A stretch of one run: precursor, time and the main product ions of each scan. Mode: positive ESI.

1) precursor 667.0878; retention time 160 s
"Peak m/z","rel. int."
"244.9270","59"
"329.0022","118"
"356.9420","71"
"393.9621","66"
"421.7460","75"
"563.0882","99"
"622.0287","1000"
"622.1213","142"
"623.0447","153"
"624.0500","98"

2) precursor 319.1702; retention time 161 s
"Peak m/z","rel. int."
"112.0750","156"
"139.0725","203"
"151.0718","255"
"163.0710","1000"
"181.0787","189"
"195.1161","179"
"225.1085","399"
"239.1191","143"
"287.1423","216"
"290.0648","211"

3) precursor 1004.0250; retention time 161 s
"Peak m/z","rel. int."
"83.0211","256"
"240.0704","168"
"572.7621","155"
"635.1707","142"
"668.8154","129"
"792.8685","140"
"943.9919","1000"
"944.9650","228"
"945.0145","221"
"946.9985","147"

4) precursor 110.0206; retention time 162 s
"Peak m/z","rel. int."
"81.5222","237"
"87.0054","177"
"89.5093","360"
"98.5124","1000"
"99.5567","45"

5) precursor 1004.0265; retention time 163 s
"Peak m/z","rel. int."
"460.1820","319"
"562.6914","167"
"780.8296","169"
"816.7412","250"
"836.6434","279"
"857.8017","164"
"943.9904","1000"
"945.0278","272"
"954.1866","216"
"985.0164","142"

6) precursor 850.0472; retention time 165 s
"Peak m/z","rel. int."
"186.1241","308"
"228.1169","641"
"233.9138","260"
"319.9331","304"
"444.7597","344"
"549.2152","410"
"642.9292","300"
"807.8672","267"
"808.0192","1000"
"809.0266","330"

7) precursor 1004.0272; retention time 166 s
"Peak m/z","rel. int."
"346.9314","92"
"539.6929","113"
"618.8017","121"
"636.9208","95"
"736.2846","89"
"741.1271","92"
"806.0276","83"
"897.5146","132"
"943.9918","1000"
"945.9954","178"

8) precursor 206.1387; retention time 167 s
"Peak m/z","rel. int."
"170.1143","126"
"188.1281","167"
"206.1364","1000"

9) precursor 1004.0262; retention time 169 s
"Peak m/z","rel. int."
"248.0918","198"
"391.9254","232"
"503.1334","186"
"550.1575","203"
"912.5115","192"
"943.8671","301"
"943.9787","1000"
"944.9792","315"
"946.0099","238"
"946.6497","215"

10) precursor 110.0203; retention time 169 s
"Peak m/z","rel. int."
"81.9331","150"
"89.5068","682"
"89.8539","83"
"90.2863","59"
"90.4224","37"
"98.5115","1000"
"99.0138","257"
"110.0209","954"

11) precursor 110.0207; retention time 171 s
"Peak m/z","rel. int."
"81.9391","812"
"82.9956","981"
"87.0023","877"
"99.0147","821"
"100.0098","1000"
"100.9412","151"
"102.1011","123"

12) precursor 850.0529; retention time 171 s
"Peak m/z","rel. int."
"228.1128","122"
"235.9742","222"
"337.9471","157"
"524.9695","120"
"644.0156","127"
"655.9794","115"
"709.2018","155"
"789.9871","185"
"808.0007","1000"
"850.0439","291"

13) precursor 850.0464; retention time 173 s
"Peak m/z","rel. int."
"275.0406","166"
"289.9416","256"
"296.0400","152"
"319.9218","170"
"408.0207","166"
"597.9273","211"
"786.0229","156"
"807.9972","1000"
"808.9980","245"
"812.2919","161"

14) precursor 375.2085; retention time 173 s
"Peak m/z","rel. int."
"163.0711","661"
"165.0879","663"
"177.0861","547"
"195.0928","733"
"207.0951","663"
"237.1178","244"
"267.1326","1000"
"282.1363","353"
"314.1534","248"
"343.1842","665"

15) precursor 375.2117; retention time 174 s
"Peak m/z","rel. int."
"163.0702","1000"
"165.0847","372"
"177.0907","227"
"192.0939","206"
"207.0962","337"
"239.1274","306"
"267.1326","470"
"283.1479","367"
"343.1804","535"
"361.1898","442"

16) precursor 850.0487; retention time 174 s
"Peak m/z","rel. int."
"198.1244","170"
"357.8600","217"
"481.9663","225"
"563.9470","154"
"584.0297","184"
"612.9003","206"
"619.9051","239"
"645.8661","195"
"807.9979","1000"
"850.0506","258"

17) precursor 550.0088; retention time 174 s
"Peak m/z","rel. int."
"89.0585","560"
"175.9906","306"
"177.9842","330"
"267.9922","306"
"286.9056","368"
"485.8176","322"
"522.2185","310"
"526.5074","1000"
"526.9842","682"
"547.4709","368"

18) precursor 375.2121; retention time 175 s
"Peak m/z","rel. int."
"163.0719","1000"
"165.0877","328"
"177.0887","406"
"178.0882","351"
"195.0972","443"
"207.1019","383"
"267.1334","972"
"285.1405","267"
"343.1863","825"
"361.1964","364"

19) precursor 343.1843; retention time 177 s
"Peak m/z","rel. int."
"163.0720","1000"
"177.0885","604"
"195.0983","559"
"207.0980","544"
"236.1345","239"
"239.1207","259"
"250.1172","214"
"260.0811","305"
"267.1305","820"
"277.1340","241"

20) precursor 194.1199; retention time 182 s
"Peak m/z","rel. int."
"134.0694","375"
"136.0444","123"
"177.1031","252"
"194.1199","1000"

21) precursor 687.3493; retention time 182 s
"Peak m/z","rel. int."
"293.1299","748"
"294.1491","234"
"355.1670","1000"
"359.0720","170"
"466.0355","186"
"469.9131","184"
"536.0808","134"
"559.7162","144"
"569.1478","146"
"578.8192","165"

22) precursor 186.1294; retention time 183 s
"Peak m/z","rel. int."
"90.0489","165"
"127.0758","208"
"127.0950","263"
"130.1240","147"
"142.0712","169"
"145.1042","249"
"158.1170","155"
"160.1010","167"
"163.1157","1000"
"172.1428","108"

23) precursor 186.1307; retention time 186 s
"Peak m/z","rel. int."
"105.9318","402"
"114.9739","282"
"128.9520","355"
"145.1034","823"
"145.9281","278"
"161.9699","355"
"163.1134","1000"
"181.1095","297"
"181.9465","332"
"182.0151","367"

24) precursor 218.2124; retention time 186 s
"Peak m/z","rel. int."
"158.0589","215"
"173.0309","55"
"202.1474","131"
"218.2115","1000"

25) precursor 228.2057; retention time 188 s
"Peak m/z","rel. int."
"155.1049","540"
"183.1444","712"
"186.9578","1000"
"208.9538","337"

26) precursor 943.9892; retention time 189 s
"Peak m/z","rel. int."
"341.0419","112"
"405.9007","112"
"416.9098","93"
"696.2581","120"
"745.9348","114"
"822.2635","133"
"827.6799","103"
"860.1746","145"
"940.9980","126"
"943.9848","1000"

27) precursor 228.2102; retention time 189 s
"Peak m/z","rel. int."
"169.0882","1000"
"186.9650","680"
"206.9690","930"
"207.0266","520"
"209.1216","530"
"209.2005","160"
"210.0063","670"

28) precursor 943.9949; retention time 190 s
"Peak m/z","rel. int."
"228.1270","200"
"229.1207","222"
"424.9823","207"
"448.9635","164"
"451.9848","178"
"529.0144","137"
"656.9609","171"
"714.1259","145"
"724.5155","154"
"943.9917","1000"

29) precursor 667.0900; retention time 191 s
"Peak m/z","rel. int."
"193.0805","91"
"293.9276","97"
"384.2553","91"
"393.9713","120"
"408.2336","132"
"510.9720","131"
"539.9997","106"
"558.0002","146"
"622.0304","1000"
"623.0405","135"

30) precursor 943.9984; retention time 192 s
"Peak m/z","rel. int."
"181.0840","121"
"383.1390","153"
"572.4882","174"
"599.8923","105"
"632.7027","155"
"700.9969","178"
"706.9214","166"
"739.6932","109"
"797.9405","103"
"943.9943","1000"

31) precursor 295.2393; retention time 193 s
"Peak m/z","rel. int."
"123.1132","334"
"124.1190","273"
"181.0837","217"
"194.1502","226"
"221.1028","287"
"236.1680","211"
"260.0533","232"
"273.0021","246"
"293.0797","238"
"295.2381","1000"

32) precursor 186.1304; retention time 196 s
"Peak m/z","rel. int."
"97.0667","118"
"101.0422","166"
"127.0981","205"
"128.9409","205"
"145.0991","391"
"163.1136","616"
"168.1325","245"
"181.1275","161"
"181.9527","173"
"186.1282","1000"

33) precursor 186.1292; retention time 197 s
"Peak m/z","rel. int."
"85.0277","151"
"93.0361","117"
"96.9618","129"
"127.0940","145"
"130.1179","119"
"145.1057","102"
"146.1166","172"
"163.1152","1000"
"182.9880","117"
"186.1316","590"

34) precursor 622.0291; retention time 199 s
"Peak m/z","rel. int."
"226.9131","61"
"227.1022","50"
"227.9227","43"
"254.9196","64"
"290.9229","58"
"333.0584","109"
"336.9813","41"
"540.0233","49"
"558.0201","87"
"622.0311","1000"

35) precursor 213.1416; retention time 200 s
"Peak m/z","rel. int."
"109.0995","73"
"125.9963","100"
"127.0347","128"
"169.0106","62"
"190.9647","63"
"195.1176","105"
"196.1348","84"
"213.1405","1000"

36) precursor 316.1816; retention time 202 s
"Peak m/z","rel. int."
"163.0719","1000"
"163.1010","96"
"164.0887","139"
"177.0871","205"
"178.0934","65"
"207.0997","186"
"207.1192","94"
"239.1243","624"
"240.1232","70"
"314.0778","97"

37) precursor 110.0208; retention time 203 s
"Peak m/z","rel. int."
"87.2823","42"
"87.6791","55"
"89.5080","303"
"93.3050","88"
"98.5110","1000"
"110.0217","197"

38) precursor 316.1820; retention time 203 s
"Peak m/z","rel. int."
"163.0741","1000"
"164.0725","96"
"177.0905","262"
"207.0963","92"
"207.1199","37"
"239.1228","604"
"240.1258","246"
"274.9600","32"
"294.0192","46"
"314.0753","47"

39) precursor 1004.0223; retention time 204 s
"Peak m/z","rel. int."
"82.9430","149"
"125.0333","208"
"169.0883","185"
"311.0765","164"
"333.0826","224"
"453.9562","158"
"495.3154","164"
"897.8656","154"
"943.9893","1000"
"944.9802","178"

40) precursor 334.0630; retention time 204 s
"Peak m/z","rel. int."
"97.0696","276"
"163.0714","498"
"177.0771","310"
"195.0951","283"
"225.1100","1000"
"239.1094","414"
"239.1279","318"
"288.1085","372"
"301.1615","287"
"329.0879","383"

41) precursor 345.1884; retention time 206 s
"Peak m/z","rel. int."
"161.0151","61"
"163.0723","456"
"177.0866","1000"
"178.0904","123"
"207.0996","551"
"239.1241","128"
"253.1150","57"
"269.1335","268"
"270.1418","64"
"283.1526","168"

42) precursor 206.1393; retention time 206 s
"Peak m/z","rel. int."
"137.9593","165"
"171.0996","110"
"171.1362","151"
"178.1000","65"
"186.9628","143"
"188.1285","232"
"202.9875","179"
"206.1409","1000"

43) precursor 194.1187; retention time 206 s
"Peak m/z","rel. int."
"135.0418","120"
"154.9643","156"
"194.1150","1000"

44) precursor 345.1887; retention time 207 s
"Peak m/z","rel. int."
"163.0675","321"
"164.0779","136"
"177.0891","654"
"177.1282","78"
"207.0977","1000"
"208.1049","99"
"239.1259","196"
"269.1341","234"
"270.1353","231"
"283.1498","204"

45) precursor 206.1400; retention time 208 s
"Peak m/z","rel. int."
"170.1197","239"
"177.1014","333"
"206.1367","1000"

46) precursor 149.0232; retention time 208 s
"Peak m/z","rel. int."
"93.0349","107"
"131.0096","58"
"132.0056","158"
"149.0261","1000"

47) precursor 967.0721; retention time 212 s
"Peak m/z","rel. int."
"259.0542","46"
"260.0562","46"
"317.9352","45"
"321.9257","47"
"565.9930","44"
"677.9874","57"
"789.9875","163"
"922.0083","1000"
"923.0180","369"
"923.9973","75"

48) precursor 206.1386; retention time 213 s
"Peak m/z","rel. int."
"125.9862","167"
"170.1155","125"
"170.1347","240"
"184.9766","202"
"191.0932","172"
"193.0121","33"
"206.1365","1000"

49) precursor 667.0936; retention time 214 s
"Peak m/z","rel. int."
"270.9803","96"
"285.0327","124"
"310.9314","100"
"365.1385","81"
"475.9886","87"
"540.0108","94"
"574.0986","100"
"614.3503","81"
"622.0275","1000"
"623.0316","107"

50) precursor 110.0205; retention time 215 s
"Peak m/z","rel. int."
"98.0101","349"
"98.8715","119"
"102.0354","816"
"110.0234","1000"

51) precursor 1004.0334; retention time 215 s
"Peak m/z","rel. int."
"183.1495","219"
"255.1565","148"
"367.1463","202"
"435.8732","123"
"532.8290","123"
"535.6201","191"
"860.7704","148"
"942.7150","123"
"944.0044","1000"
"945.0005","325"

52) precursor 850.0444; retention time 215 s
"Peak m/z","rel. int."
"279.2013","213"
"431.9471","194"
"465.9220","211"
"472.2270","189"
"535.2853","303"
"630.9263","206"
"675.9850","189"
"808.0029","1000"
"809.0116","278"
"850.0499","330"

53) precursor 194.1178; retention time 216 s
"Peak m/z","rel. int."
"154.9790","114"
"194.1166","1000"

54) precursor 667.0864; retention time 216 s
"Peak m/z","rel. int."
"207.9587","148"
"254.9334","163"
"331.9539","105"
"351.9559","110"
"363.1757","122"
"393.9673","193"
"456.9855","109"
"515.0549","148"
"622.0290","1000"
"623.0281","112"

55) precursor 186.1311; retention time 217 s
"Peak m/z","rel. int."
"89.0411","168"
"127.0956","46"
"145.1051","420"
"146.1084","190"
"163.1163","524"
"163.1626","33"
"168.1051","161"
"183.9556","99"
"186.1293","1000"

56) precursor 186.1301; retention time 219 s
"Peak m/z","rel. int."
"84.9707","396"
"86.0865","219"
"127.0895","536"
"145.1027","932"
"151.1036","141"
"163.1156","1000"
"164.1256","208"
"181.1296","427"
"181.9558","214"

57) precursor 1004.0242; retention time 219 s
"Peak m/z","rel. int."
"226.1548","203"
"297.0394","162"
"365.0206","208"
"790.9954","140"
"865.6683","185"
"943.9837","1000"
"944.9727","365"
"945.0300","350"
"975.7994","193"
"1000.8419","239"

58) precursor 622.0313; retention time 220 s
"Peak m/z","rel. int."
"125.9947","32"
"225.9354","30"
"269.9377","69"
"274.9479","38"
"289.9449","33"
"309.9535","47"
"413.9792","34"
"477.9847","52"
"540.0001","68"
"622.0254","1000"

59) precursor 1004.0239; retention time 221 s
"Peak m/z","rel. int."
"234.0095","186"
"322.8650","123"
"397.0127","157"
"422.8650","127"
"465.9917","119"
"637.0519","121"
"810.0013","119"
"890.3656","214"
"943.9970","1000"
"945.9747","131"

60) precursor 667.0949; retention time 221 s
"Peak m/z","rel. int."
"170.9688","200"
"229.8099","148"
"239.0134","172"
"337.1591","133"
"416.9847","123"
"494.0872","151"
"545.1069","211"
"622.0286","1000"
"623.0278","359"
"647.2640","172"

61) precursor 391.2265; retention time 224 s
"Peak m/z","rel. int."
"163.0733","359"
"177.0879","947"
"207.0984","1000"
"239.1214","298"
"253.1415","161"
"283.1517","645"
"284.1551","210"
"329.1983","161"
"359.2040","464"
"389.2621","158"

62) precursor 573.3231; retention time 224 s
"Peak m/z","rel. int."
"177.0895","1000"
"191.1160","246"
"207.0979","565"
"229.1230","249"
"242.9986","237"
"283.1526","799"
"315.1775","985"
"316.1751","283"
"477.2438","246"
"486.0614","251"

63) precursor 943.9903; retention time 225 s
"Peak m/z","rel. int."
"170.0812","975"
"204.0796","878"
"228.1197","1000"
"377.1732","805"
"418.9463","793"
"447.8754","756"
"582.0372","866"
"792.9835","817"
"826.5671","829"
"877.6737","866"

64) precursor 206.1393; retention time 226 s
"Peak m/z","rel. int."
"76.0710","254"
"76.0906","223"
"144.9932","226"
"151.1475","102"
"162.0213","249"
"170.1180","356"
"186.9603","240"
"188.1326","158"
"189.1248","203"
"206.1413","1000"

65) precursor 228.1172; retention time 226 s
"Peak m/z","rel. int."
"119.0854","906"
"145.9311","1000"
"169.0573","671"
"191.1017","859"
"211.1369","824"
"212.1698","812"

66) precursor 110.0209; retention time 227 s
"Peak m/z","rel. int."
"87.0018","219"
"99.0149","1000"

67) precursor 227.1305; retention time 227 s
"Peak m/z","rel. int."
"123.0802","296"
"166.9558","342"
"167.1051","281"
"168.0302","54"
"174.0998","350"
"175.1078","292"
"185.0972","142"
"209.1386","277"
"211.0829","373"
"227.1266","1000"

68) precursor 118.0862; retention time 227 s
"Peak m/z","rel. int."
"118.0860","1000"
"118.1243","126"

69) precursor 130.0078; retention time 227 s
"Peak m/z","rel. int."
"88.9814","219"
"120.0210","212"
"130.0065","1000"

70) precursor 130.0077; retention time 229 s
"Peak m/z","rel. int."
"88.9833","135"
"99.0123","139"
"102.0107","131"
"106.9931","140"
"116.9844","167"
"130.0088","1000"

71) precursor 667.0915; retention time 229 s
"Peak m/z","rel. int."
"269.9971","187"
"359.9722","206"
"371.9761","203"
"517.9225","313"
"534.1649","181"
"537.4183","194"
"546.8904","271"
"593.7225","226"
"622.0331","1000"
"623.0349","190"

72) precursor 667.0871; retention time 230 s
"Peak m/z","rel. int."
"220.9180","104"
"353.9423","95"
"368.0293","132"
"455.9829","101"
"465.7552","144"
"587.8220","116"
"600.0021","81"
"622.0305","1000"
"623.0253","233"
"664.0081","79"

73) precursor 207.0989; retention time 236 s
"Peak m/z","rel. int."
"125.9881","199"
"166.9617","142"
"177.0903","1000"
"178.0842","137"
"179.9838","62"
"183.9455","263"
"184.9291","159"

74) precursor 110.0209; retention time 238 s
"Peak m/z","rel. int."
"89.5078","157"
"90.0067","97"
"97.5183","106"
"98.5115","1000"
"110.0201","33"

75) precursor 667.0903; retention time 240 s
"Peak m/z","rel. int."
"372.9719","128"
"395.9567","120"
"396.8401","148"
"461.0512","126"
"513.9632","125"
"580.1863","142"
"595.9102","159"
"622.0240","1000"
"623.0225","207"
"623.0572","123"

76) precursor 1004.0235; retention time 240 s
"Peak m/z","rel. int."
"227.1097","150"
"390.0569","114"
"462.7331","97"
"499.5661","137"
"504.8601","109"
"862.9496","120"
"943.8946","105"
"943.9962","1000"
"945.0168","212"
"988.6438","97"

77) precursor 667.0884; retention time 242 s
"Peak m/z","rel. int."
"168.0025","181"
"259.0542","214"
"267.9482","191"
"337.1320","196"
"354.9380","191"
"381.1860","168"
"381.3374","178"
"413.9783","183"
"495.9910","238"
"622.0317","1000"

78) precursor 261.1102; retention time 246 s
"Peak m/z","rel. int."
"111.1185","148"
"146.1036","138"
"179.1534","124"
"184.0517","98"
"185.9796","92"
"204.0474","81"
"237.9023","91"
"243.1946","84"
"244.9368","109"
"261.1077","1000"

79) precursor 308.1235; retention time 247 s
"Peak m/z","rel. int."
"97.9677","245"
"105.0298","522"
"107.0711","393"
"125.0210","433"
"179.1104","1000"
"181.1602","281"
"191.9173","455"
"252.0490","312"
"254.8641","317"
"262.2352","379"

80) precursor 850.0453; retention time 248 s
"Peak m/z","rel. int."
"228.1151","165"
"228.9187","216"
"459.6848","154"
"516.9244","181"
"540.7571","179"
"647.9769","204"
"675.9848","346"
"795.0152","156"
"797.8452","227"
"807.9937","1000"

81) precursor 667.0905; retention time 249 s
"Peak m/z","rel. int."
"108.9761","183"
"140.0659","132"
"249.9275","134"
"269.9368","165"
"475.0215","159"
"581.0094","118"
"585.9547","128"
"622.0286","1000"
"623.0389","591"
"624.0460","242"

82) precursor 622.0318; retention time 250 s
"Peak m/z","rel. int."
"115.0792","39"
"212.9087","39"
"227.9217","40"
"275.9149","37"
"393.9686","67"
"477.9905","133"
"505.1609","43"
"540.0055","99"
"563.8667","45"
"622.0262","1000"

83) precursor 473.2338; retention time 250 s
"Peak m/z","rel. int."
"208.0818","121"
"218.0316","154"
"223.1348","187"
"324.1221","114"
"413.2098","278"
"415.2171","109"
"416.1851","112"
"434.7953","132"
"435.0707","138"
"473.2362","1000"

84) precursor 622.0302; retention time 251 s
"Peak m/z","rel. int."
"290.9304","53"
"331.9540","66"
"349.9564","51"
"387.9831","50"
"412.9881","44"
"414.9639","43"
"451.0771","47"
"540.0024","123"
"578.0698","41"
"622.0305","1000"

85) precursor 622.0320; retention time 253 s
"Peak m/z","rel. int."
"170.9679","63"
"249.8950","60"
"274.9314","61"
"393.9728","106"
"413.9840","57"
"457.9765","61"
"477.9864","131"
"540.0054","95"
"540.0358","70"
"622.0264","1000"

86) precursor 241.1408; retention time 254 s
"Peak m/z","rel. int."
"187.0798","53"
"198.9648","300"
"222.1521","168"
"223.0898","214"
"241.1384","1000"

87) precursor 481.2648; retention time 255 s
"Peak m/z","rel. int."
"168.9889","203"
"177.0875","497"
"207.0972","508"
"267.1175","280"
"283.1499","1000"
"295.1465","267"
"343.1711","387"
"359.2002","597"
"376.8965","212"
"408.2294","197"

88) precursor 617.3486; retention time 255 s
"Peak m/z","rel. int."
"165.0910","145"
"177.0873","183"
"195.0987","405"
"207.0972","283"
"253.1379","100"
"271.1483","206"
"283.1480","265"
"359.2036","191"
"585.3223","1000"
"586.3260","180"

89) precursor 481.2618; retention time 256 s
"Peak m/z","rel. int."
"177.0907","923"
"207.0981","927"
"243.0202","151"
"253.1421","547"
"283.1456","512"
"301.1605","242"
"329.1989","194"
"345.2468","148"
"359.2031","1000"
"377.2124","162"

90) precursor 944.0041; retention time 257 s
"Peak m/z","rel. int."
"303.1558","218"
"318.1682","137"
"346.9207","182"
"385.0901","173"
"488.8189","143"
"541.0775","137"
"654.9730","200"
"688.7078","227"
"833.9031","307"
"943.9971","1000"

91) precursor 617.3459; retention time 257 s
"Peak m/z","rel. int."
"177.0812","274"
"195.1000","505"
"207.0973","688"
"239.1258","347"
"283.1519","1000"
"315.1766","372"
"315.1907","438"
"523.2709","270"
"585.3248","586"
"587.3265","232"

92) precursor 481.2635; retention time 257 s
"Peak m/z","rel. int."
"91.0738","174"
"116.9144","195"
"177.0873","1000"
"207.1016","776"
"283.1490","390"
"329.1935","193"
"344.2397","189"
"359.2067","514"
"361.1794","169"
"389.2141","187"

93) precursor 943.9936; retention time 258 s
"Peak m/z","rel. int."
"378.2140","160"
"425.8474","185"
"512.0203","187"
"513.8999","165"
"557.1179","158"
"613.9774","172"
"677.8782","130"
"767.1254","182"
"846.8591","160"
"943.9878","1000"

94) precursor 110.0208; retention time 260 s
"Peak m/z","rel. int."
"87.0058","522"
"98.0147","643"
"99.0113","1000"
"110.0197","915"

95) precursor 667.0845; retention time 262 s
"Peak m/z","rel. int."
"255.0053","187"
"300.8652","160"
"305.9967","175"
"337.1520","191"
"390.9904","139"
"427.1938","183"
"436.9614","208"
"444.8572","141"
"565.9652","150"
"622.0253","1000"

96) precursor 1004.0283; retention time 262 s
"Peak m/z","rel. int."
"148.9523","132"
"229.1235","160"
"535.8665","132"
"566.6604","143"
"581.7922","181"
"585.6960","156"
"681.0894","132"
"702.5201","141"
"943.9800","1000"
"945.0352","346"

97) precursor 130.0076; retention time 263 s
"Peak m/z","rel. int."
"88.9797","333"
"120.0205","270"
"130.0049","1000"

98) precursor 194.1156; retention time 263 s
"Peak m/z","rel. int."
"109.9307","150"
"110.9748","106"
"130.0085","170"
"135.0394","145"
"152.9331","165"
"177.0860","192"
"194.1155","1000"

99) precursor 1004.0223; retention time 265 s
"Peak m/z","rel. int."
"332.0475","199"
"353.0950","224"
"417.2301","219"
"463.9432","265"
"548.9697","199"
"623.0762","178"
"706.9698","221"
"902.2798","229"
"944.0035","1000"
"944.9962","394"

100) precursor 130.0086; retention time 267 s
"Peak m/z","rel. int."
"88.9807","328"
"94.8701","202"
"96.1038","142"
"126.9736","253"
"130.0081","1000"

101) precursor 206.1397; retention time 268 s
"Peak m/z","rel. int."
"186.9567","201"
"206.1417","1000"

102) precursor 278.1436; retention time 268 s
"Peak m/z","rel. int."
"165.0950","194"
"185.1248","301"
"236.9302","246"
"255.9469","225"
"278.1454","1000"

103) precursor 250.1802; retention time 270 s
"Peak m/z","rel. int."
"82.0287","206"
"106.0240","40"
"156.9849","88"
"166.9601","110"
"208.0295","128"
"214.0385","151"
"235.0926","65"
"250.1777","1000"

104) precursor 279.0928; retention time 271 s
"Peak m/z","rel. int."
"149.0167","104"
"189.0435","146"
"190.0860","81"
"193.0859","127"
"201.0462","1000"
"260.8841","182"
"263.2349","263"
"275.9359","69"
"277.1015","159"

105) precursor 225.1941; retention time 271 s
"Peak m/z","rel. int."
"143.1148","97"
"176.0979","159"
"225.1964","1000"

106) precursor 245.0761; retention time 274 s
"Peak m/z","rel. int."
"95.0848","867"
"107.0213","987"
"224.1742","1000"
"226.2084","879"
"235.0602","952"

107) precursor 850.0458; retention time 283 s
"Peak m/z","rel. int."
"120.0803","122"
"209.9985","115"
"210.8631","131"
"416.8541","174"
"481.8666","161"
"513.0133","118"
"808.0080","1000"
"809.0067","310"
"820.9570","142"
"850.0571","194"

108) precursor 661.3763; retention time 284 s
"Peak m/z","rel. int."
"163.0729","324"
"177.0889","677"
"207.0990","632"
"239.1231","679"
"283.1472","558"
"315.1701","268"
"359.2062","525"
"597.3308","607"
"629.3531","1000"
"630.3452","437"

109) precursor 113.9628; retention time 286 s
"Peak m/z","rel. int."
"113.0762","48"
"113.9613","1000"
"114.0902","207"

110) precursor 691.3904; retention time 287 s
"Peak m/z","rel. int."
"177.0886","526"
"207.0983","953"
"253.1403","229"
"283.1496","843"
"345.1874","267"
"359.2028","587"
"597.3235","420"
"627.3320","283"
"659.3547","1000"
"660.3591","230"

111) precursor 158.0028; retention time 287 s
"Peak m/z","rel. int."
"107.0032","393"
"116.9766","869"
"134.9983","345"
"153.0051","505"
"158.0049","1000"

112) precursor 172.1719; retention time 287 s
"Peak m/z","rel. int."
"88.0872","129"
"88.9828","99"
"102.0900","252"
"127.0217","85"
"130.0071","693"
"131.9281","107"
"132.0056","183"
"148.0212","143"
"150.0135","103"
"172.1686","1000"

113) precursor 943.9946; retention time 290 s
"Peak m/z","rel. int."
"252.8171","795"
"253.1462","470"
"485.7644","496"
"623.0858","436"
"627.6209","427"
"717.0223","598"
"745.1116","573"
"778.3293","436"
"805.6891","1000"
"845.4227","564"

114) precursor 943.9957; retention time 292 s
"Peak m/z","rel. int."
"131.1195","100"
"259.0530","85"
"266.0948","108"
"269.1170","93"
"337.2416","111"
"391.1696","106"
"729.3994","95"
"760.9846","125"
"809.7521","125"
"943.9944","1000"

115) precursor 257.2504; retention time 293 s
"Peak m/z","rel. int."
"125.0916","288"
"135.1037","201"
"179.1770","296"
"207.0277","204"
"214.8935","259"
"215.0799","266"
"231.0321","453"
"234.2092","219"
"241.1432","241"
"257.2507","1000"

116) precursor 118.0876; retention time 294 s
"Peak m/z","rel. int."
"106.9876","159"
"118.0858","1000"

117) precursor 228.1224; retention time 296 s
"Peak m/z","rel. int."
"136.1194","848"
"166.1215","381"
"181.9530","500"
"188.0919","1000"
"217.1101","687"
"228.1207","356"

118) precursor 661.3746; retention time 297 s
"Peak m/z","rel. int."
"177.0877","471"
"178.0888","35"
"207.0984","736"
"208.1007","41"
"239.1243","41"
"283.1507","988"
"284.1540","170"
"315.1779","1000"
"316.1812","169"
"629.3492","60"

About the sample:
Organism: Homo sapiens
Acquired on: maXis
Study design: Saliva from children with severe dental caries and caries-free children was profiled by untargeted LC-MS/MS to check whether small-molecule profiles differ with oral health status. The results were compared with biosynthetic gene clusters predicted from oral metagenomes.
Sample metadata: method: C18 reverse phase, ESI positive, maXis; extract: methanol-water (4:1); dentition stage: Mixed; material: saliva; clinical group: healthy, caries free
Title: Children Saliva
